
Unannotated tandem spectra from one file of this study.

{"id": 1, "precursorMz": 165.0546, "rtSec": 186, "mz": [123.044, 136.931, 149.023, 105.033, 108.936, 96.959, 165.055, 78.958, 79.054, 121.065, 96.968, 121.028], "intensity": [100, 98, 92, 92, 69, 51, 47, 37, 33, 11, 11, 6]}

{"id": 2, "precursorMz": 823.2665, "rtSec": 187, "mz": [353.103, 352.094, 351.087, 260.255, 304.261, 192.166, 141.100, 90.095, 304.302, 343.798], "intensity": [100, 96, 73, 14, 12, 11, 10, 10, 10, 10]}

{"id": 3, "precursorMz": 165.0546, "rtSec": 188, "mz": [136.931, 165.055, 123.044, 149.023, 96.959, 96.968, 108.936, 105.033, 78.958, 79.054, 121.028], "intensity": [100, 89, 41, 34, 20, 15, 7, 7, 5, 4, 3]}

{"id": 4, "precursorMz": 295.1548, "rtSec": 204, "mz": [130.982, 158.977, 101.117, 129.149, 249.874], "intensity": [100, 81, 10, 10, 9]}

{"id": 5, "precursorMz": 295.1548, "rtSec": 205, "mz": [130.982, 158.977, 220.758, 164.925, 102.986, 136.930, 77.043, 192.133], "intensity": [100, 93, 12, 11, 11, 11, 9, 9]}

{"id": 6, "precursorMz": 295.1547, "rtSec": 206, "mz": [158.977, 130.982, 164.926, 81.049], "intensity": [100, 30, 9, 7]}

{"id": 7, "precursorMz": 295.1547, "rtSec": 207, "mz": [158.977, 130.983, 164.926, 121.933, 82.908], "intensity": [100, 27, 9, 7, 6]}

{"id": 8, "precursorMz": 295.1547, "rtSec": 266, "mz": [59.013, 235.133, 130.982, 158.977, 295.155, 220.754, 191.144], "intensity": [100, 85, 37, 23, 13, 5, 5]}

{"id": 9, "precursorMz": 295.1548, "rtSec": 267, "mz": [59.013, 130.982, 102.987, 220.762, 235.133, 107.873, 136.931, 279.300, 191.142, 216.819, 140.998, 50.950], "intensity": [100, 40, 18, 4, 4, 4, 3, 3, 3, 3, 3, 3]}

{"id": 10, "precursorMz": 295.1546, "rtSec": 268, "mz": [59.013, 130.983, 102.987, 235.132, 136.931, 256.950, 57.033, 99.084], "intensity": [100, 35, 17, 5, 5, 3, 3, 3]}

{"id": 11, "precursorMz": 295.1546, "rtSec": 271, "mz": [59.013, 130.982, 102.987, 167.162, 55.068], "intensity": [100, 36, 15, 6, 5]}

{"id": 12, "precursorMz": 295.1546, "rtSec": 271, "mz": [235.133, 295.155, 59.013, 158.977, 235.094, 130.982, 224.845, 187.146], "intensity": [100, 80, 79, 74, 19, 18, 10, 10]}

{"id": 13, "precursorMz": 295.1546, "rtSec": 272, "mz": [59.013, 235.133, 130.983, 158.977, 220.759, 235.096, 230.974, 73.932, 102.987], "intensity": [100, 71, 70, 53, 14, 14, 11, 10, 9]}

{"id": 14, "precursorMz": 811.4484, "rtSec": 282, "mz": [59.012, 339.841, 305.976, 71.012, 64.054, 244.041, 125.845], "intensity": [100, 28, 27, 26, 23, 23, 22]}

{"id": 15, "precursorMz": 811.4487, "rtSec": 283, "mz": [603.388, 59.013, 61.987, 224.259, 117.963, 265.978], "intensity": [100, 12, 8, 7, 7, 7]}

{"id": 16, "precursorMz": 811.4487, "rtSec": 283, "mz": [220.759, 59.013, 104.570, 130.725, 144.351, 63.984, 71.557, 87.651], "intensity": [100, 75, 71, 69, 68, 68, 64, 63]}

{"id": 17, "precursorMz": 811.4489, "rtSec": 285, "mz": [603.388, 220.768, 773.015, 780.736, 461.546, 188.067, 99.897, 177.021, 300.138, 92.042], "intensity": [100, 18, 18, 17, 16, 14, 14, 14, 13, 13]}

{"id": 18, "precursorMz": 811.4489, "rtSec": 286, "mz": [603.389, 304.293, 364.013, 262.130, 119.011, 609.676, 648.872, 235.889, 536.005, 373.220, 66.917], "intensity": [100, 15, 13, 13, 13, 13, 12, 12, 11, 11, 11]}

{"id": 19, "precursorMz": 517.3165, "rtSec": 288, "mz": [517.316, 437.305, 499.306, 75.007, 441.300, 71.049, 455.317, 377.284, 397.311, 471.312, 425.268, 381.278, 469.290, 473.327, 419.294, 421.272, 83.049, 393.318, 60.992, 453.300, 304.279, 481.298, 59.012], "intensity": [100, 39, 35, 17, 16, 12, 9, 6, 5, 4, 4, 3, 3, 3, 3, 3, 3, 3, 3, 2, 2, 1, 1]}

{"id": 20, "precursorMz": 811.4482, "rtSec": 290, "mz": [220.773, 742.382, 648.767, 720.579, 130.088, 106.894, 306.743], "intensity": [100, 76, 70, 63, 63, 57, 57]}

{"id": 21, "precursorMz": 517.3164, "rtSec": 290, "mz": [517.317, 499.306, 437.306, 455.319, 75.007, 441.299, 471.311], "intensity": [100, 7, 6, 2, 2, 1, 1]}

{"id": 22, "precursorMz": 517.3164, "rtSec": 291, "mz": [517.316, 499.306, 437.305, 441.301, 75.007, 71.049, 455.317, 471.310, 377.285, 397.311, 473.329, 425.269, 381.280, 419.294, 469.294, 215.154, 421.274, 60.992, 393.315, 83.049, 453.298, 215.179, 58.005, 59.013, 481.297, 119.085], "intensity": [100, 35, 34, 15, 14, 11, 9, 5, 5, 5, 4, 3, 3, 3, 3, 2, 2, 2, 2, 2, 2, 2, 1, 1, 1, 1]}

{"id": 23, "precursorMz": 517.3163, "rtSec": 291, "mz": [71.049, 75.007, 381.280, 83.049, 425.267, 215.175, 175.112, 377.285, 60.992, 365.248, 441.303, 375.266, 161.096, 499.305, 361.253, 120.057, 58.005, 138.108, 73.028, 64.969], "intensity": [100, 63, 30, 29, 25, 21, 16, 15, 13, 9, 6, 6, 6, 6, 5, 5, 5, 4, 3, 3]}

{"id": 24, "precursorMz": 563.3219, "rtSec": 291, "mz": [215.156, 215.129, 254.717, 304.300, 525.043, 93.908, 174.073, 371.844, 66.008], "intensity": [100, 67, 26, 26, 20, 20, 19, 18, 16]}

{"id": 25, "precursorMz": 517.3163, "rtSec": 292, "mz": [517.316, 437.305, 499.306, 75.007, 441.301, 71.049, 455.316, 471.311, 377.286, 397.312, 381.279, 425.270, 469.295, 60.992, 473.327, 419.294, 393.316, 453.299, 83.049, 437.374, 421.276, 58.005, 481.293, 119.085, 411.323], "intensity": [100, 36, 36, 14, 14, 10, 8, 7, 5, 5, 4, 4, 3, 3, 3, 3, 3, 2, 2, 1, 1, 1, 1, 1, 1]}

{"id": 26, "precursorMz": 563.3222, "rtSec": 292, "mz": [199.638, 380.054, 176.787, 50.370, 90.638, 80.361, 51.188], "intensity": [100, 97, 93, 91, 83, 80, 79]}

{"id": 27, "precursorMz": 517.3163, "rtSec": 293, "mz": [517.316, 437.305, 499.306, 75.007, 455.316, 441.300, 471.310, 71.049], "intensity": [100, 7, 6, 2, 1, 1, 1, 1]}

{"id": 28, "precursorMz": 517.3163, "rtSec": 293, "mz": [517.316, 437.305, 499.306, 75.007, 441.301, 71.049, 455.318, 397.312, 377.285, 471.314, 425.267, 381.280, 473.331, 419.296, 421.274, 469.295, 393.315, 83.049, 453.301, 60.992, 439.289, 220.791, 58.005], "intensity": [100, 37, 35, 16, 14, 10, 7, 6, 6, 5, 4, 4, 4, 3, 3, 3, 2, 2, 2, 2, 1, 1, 1]}

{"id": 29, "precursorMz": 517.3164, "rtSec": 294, "mz": [71.049, 75.007, 215.170, 83.049, 381.280, 175.111, 377.286, 60.992, 425.268, 73.028, 363.269, 58.005, 365.248, 161.096, 375.267, 407.259, 455.137, 119.085, 59.012, 207.116, 158.121], "intensity": [100, 42, 35, 35, 29, 19, 17, 17, 16, 8, 8, 8, 7, 6, 5, 5, 5, 5, 4, 4, 4]}

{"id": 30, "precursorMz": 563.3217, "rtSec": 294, "mz": [220.793, 107.104, 167.927, 81.058], "intensity": [100, 95, 94, 91]}

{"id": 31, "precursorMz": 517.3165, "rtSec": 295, "mz": [517.316, 437.306, 499.307, 75.007, 455.318, 441.301, 471.311], "intensity": [100, 6, 6, 2, 1, 1, 1]}

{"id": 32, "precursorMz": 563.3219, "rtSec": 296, "mz": [328.007, 220.788, 232.269, 148.060, 138.130], "intensity": [100, 99, 96, 92, 82]}

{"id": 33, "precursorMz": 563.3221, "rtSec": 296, "mz": [220.781, 95.957, 60.092, 96.014], "intensity": [100, 62, 61, 59]}

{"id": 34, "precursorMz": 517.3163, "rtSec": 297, "mz": [517.316, 499.306, 437.305, 75.007, 441.301, 455.316, 71.049, 473.326, 471.308, 397.310, 60.992, 425.270, 377.286, 381.279, 469.294, 419.295, 453.301, 393.316, 485.292, 481.296, 421.274, 442.964, 445.772], "intensity": [100, 40, 39, 16, 13, 8, 6, 5, 4, 3, 3, 3, 3, 3, 3, 1, 1, 1, 1, 1, 1, 1, 1]}

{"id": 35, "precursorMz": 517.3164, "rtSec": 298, "mz": [517.317, 499.306, 437.306, 75.007, 441.301, 455.317, 471.314, 397.313, 473.327, 469.295, 71.049, 60.992, 381.279, 377.284, 425.266, 421.274, 393.319, 453.300, 481.295, 437.374, 435.289], "intensity": [100, 39, 38, 13, 13, 6, 6, 5, 4, 4, 4, 3, 2, 2, 1, 1, 1, 1, 1, 1, 1]}

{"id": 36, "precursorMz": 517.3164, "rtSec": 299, "mz": [517.317, 499.307, 437.305, 455.316, 75.007, 441.302, 471.312], "intensity": [100, 6, 6, 2, 2, 1, 1]}

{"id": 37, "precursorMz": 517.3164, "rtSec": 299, "mz": [517.317, 499.306, 437.305, 75.007, 441.300, 455.316, 473.328, 469.295, 471.311, 397.309, 425.269, 71.049, 381.279, 60.992, 453.301, 393.317, 435.292, 377.283, 481.294, 119.085], "intensity": [100, 40, 38, 14, 13, 8, 6, 5, 5, 5, 4, 3, 3, 3, 2, 1, 1, 1, 1, 1]}

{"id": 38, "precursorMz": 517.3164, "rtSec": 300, "mz": [517.317, 499.306, 437.306, 455.315, 75.007, 441.300], "intensity": [100, 7, 6, 2, 1, 1]}

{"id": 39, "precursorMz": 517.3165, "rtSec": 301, "mz": [517.316, 437.306, 499.307, 75.007, 441.299, 455.314, 471.311, 71.049, 473.325, 397.310, 469.290, 220.786, 377.284, 425.266, 453.301, 391.204, 437.485], "intensity": [100, 37, 34, 15, 13, 10, 4, 3, 3, 3, 3, 3, 3, 2, 2, 2, 2]}

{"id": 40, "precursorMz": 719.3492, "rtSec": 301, "mz": [71.012, 59.013, 85.028, 55.018, 83.012, 73.028, 101.023, 57.033, 95.012, 164.084, 113.023, 69.033, 99.007, 72.992, 87.007, 97.028, 163.075, 58.005, 151.075, 84.020], "intensity": [100, 98, 58, 21, 21, 19, 18, 15, 12, 11, 9, 8, 7, 7, 5, 3, 3, 3, 2, 2]}

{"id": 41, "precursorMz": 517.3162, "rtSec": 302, "mz": [517.316, 499.306, 437.305, 441.299, 75.007, 455.315, 473.324, 220.788, 397.310], "intensity": [100, 38, 33, 14, 12, 12, 4, 3, 3]}

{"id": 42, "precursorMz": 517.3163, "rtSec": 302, "mz": [517.316, 437.306, 499.303, 220.786, 118.016], "intensity": [100, 6, 5, 2, 1]}

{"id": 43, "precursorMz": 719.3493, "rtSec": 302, "mz": [71.012, 59.012, 85.028, 101.023, 113.023, 73.028, 164.083, 83.012, 301.217, 89.023, 95.012, 99.007, 55.018, 57.033, 87.007, 69.033, 125.023, 97.028, 111.007, 125.096, 299.201, 72.992, 479.264, 119.033, 161.044], "intensity": [100, 81, 58, 56, 50, 29, 27, 22, 18, 15, 13, 11, 9, 8, 7, 6, 5, 4, 4, 4, 4, 4, 3, 3, 3]}

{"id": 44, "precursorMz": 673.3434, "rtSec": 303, "mz": [59.013, 71.013, 85.028, 83.012, 55.018, 73.028, 57.033, 101.023, 95.013, 113.023, 164.083, 87.007, 69.033, 99.007, 72.992, 151.075, 220.778, 97.028], "intensity": [100, 96, 57, 21, 20, 17, 13, 12, 10, 9, 9, 9, 8, 6, 3, 3, 2, 2]}

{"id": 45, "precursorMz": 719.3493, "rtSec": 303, "mz": [71.012, 59.012, 85.028, 55.018, 73.028, 83.012, 57.033, 101.023, 164.083, 113.023, 69.033, 95.012, 87.007, 72.992, 151.075, 99.007, 163.075, 97.028, 58.005], "intensity": [100, 96, 59, 21, 20, 19, 16, 14, 13, 10, 10, 9, 9, 7, 5, 5, 2, 2, 2]}

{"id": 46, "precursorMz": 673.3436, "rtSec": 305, "mz": [71.012, 101.023, 113.023, 59.013, 85.028, 301.217, 73.028, 479.264, 89.023, 99.007, 83.013, 164.083, 319.227, 95.012, 161.045, 125.023, 119.034, 87.007, 275.237, 317.213, 55.018, 299.200, 69.033, 128.047, 159.028, 125.096, 111.007, 143.034], "intensity": [100, 78, 72, 60, 49, 39, 33, 28, 27, 18, 16, 16, 15, 13, 12, 8, 7, 7, 7, 7, 6, 6, 6, 5, 5, 4, 3, 3]}

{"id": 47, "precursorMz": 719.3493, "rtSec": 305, "mz": [71.013, 101.023, 113.023, 59.013, 301.217, 85.028, 479.264, 73.028, 89.023, 319.228, 83.013, 99.008, 161.044, 95.012, 164.083, 641.315, 119.033, 317.211, 87.007, 125.023, 143.033, 55.018, 275.240, 128.046, 57.033, 111.007, 304.286, 497.276], "intensity": [100, 74, 74, 68, 52, 44, 42, 34, 26, 22, 20, 15, 15, 11, 9, 9, 9, 8, 5, 5, 5, 4, 4, 4, 4, 4, 3, 3]}

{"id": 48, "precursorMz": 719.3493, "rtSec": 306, "mz": [71.013, 59.013, 85.028, 113.023, 101.023, 73.028, 164.083, 83.012, 89.023, 301.217, 99.007, 95.012, 57.033, 87.007, 304.290, 55.018, 69.033, 72.992, 125.023, 627.001, 424.883], "intensity": [100, 72, 59, 50, 49, 26, 25, 24, 18, 15, 13, 11, 5, 4, 4, 4, 4, 4, 3, 3, 3]}

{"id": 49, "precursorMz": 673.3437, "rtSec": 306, "mz": [71.012, 59.012, 85.028, 101.023, 113.023, 73.028, 164.083, 301.217, 83.012, 89.023, 95.013, 99.007, 57.033, 87.007, 97.028, 71.991, 69.033, 55.018, 219.086, 524.010, 155.804, 640.990], "intensity": [100, 81, 69, 48, 42, 35, 31, 21, 21, 15, 10, 8, 8, 5, 5, 5, 5, 5, 5, 4, 4, 4]}

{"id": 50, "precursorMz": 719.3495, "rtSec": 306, "mz": [71.013, 101.023, 113.023, 59.013, 85.028, 301.216, 479.263, 73.028, 89.023, 319.228, 99.007, 83.012, 164.083, 161.045, 119.033, 304.284, 641.315, 125.023, 128.047, 317.211, 95.013, 129.018, 127.973, 255.163, 131.034, 133.935, 280.258], "intensity": [100, 70, 68, 58, 43, 42, 36, 35, 28, 18, 18, 17, 8, 8, 7, 7, 7, 7, 6, 6, 6, 5, 5, 5, 5, 5, 4]}

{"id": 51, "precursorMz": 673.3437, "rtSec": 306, "mz": [71.012, 113.023, 101.023, 59.013, 85.028, 301.217, 89.023, 479.264, 73.028, 319.226, 83.012, 220.783, 95.012, 99.007, 119.034, 406.264, 317.212, 164.084, 127.041, 221.066, 256.871], "intensity": [100, 80, 78, 62, 59, 39, 36, 34, 31, 13, 13, 11, 10, 10, 9, 8, 8, 7, 7, 6, 6]}
